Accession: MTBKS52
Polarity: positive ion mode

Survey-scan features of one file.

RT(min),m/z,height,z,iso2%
16.84,600.553,8.2e1,-,-
16.84,482.513,3.2e1,-,-
16.85,560.518,9.9e1,-,-
16.85,642.602,9.4e1,-,-
16.85,537.519,6.6e1,-,-
16.85,687.666,5.9e1,-,-
16.85,487.388,5.7e1,-,-
16.85,703.658,4.3e1,-,-
16.85,102.091,2.9e1,-,-
16.86,565.554,8.5e1,-,-
16.86,628.591,8.4e1,-,-
16.86,561.523,7.1e1,-,-
16.86,701.678,4.8e1,-,-
16.86,702.860,4.1e1,-,-
16.87,586.537,9.2e1,-,-
16.87,498.898,6.4e1,-,-
16.87,766.690,1.7e1,-,-
16.88,631.594,8.4e1,-,-
16.88,730.739,6.4e1,-,-
16.88,665.644,5.5e1,-,-
16.88,469.943,5.0e1,-,-
16.88,770.843,4.4e1,-,-
16.88,197.976,1.4e1,-,-
16.89,502.436,2.6e1,-,-
16.89,729.718,2.5e1,-,-
16.89,617.570,9.4e1,-,-
16.89,614.562,8.2e1,-,-
16.89,362.936,7.3e1,-,-
16.89,470.460,3.9e1,-,-
16.90,532.483,8.7e1,-,-
16.90,672.642,8.5e1,-,-
16.90,597.605,8.3e1,-,-
16.91,591.574,1.0e2,-,-
16.92,525.515,5.8e1,-,-
16.92,518.461,5.7e1,-,-
16.93,494.474,6.5e1,-,-
16.93,506.473,5.0e1,-,-
16.93,146.985,3.6e1,-,-
16.94,573.520,6.7e1,-,-
16.94,521.475,5.3e1,-,-
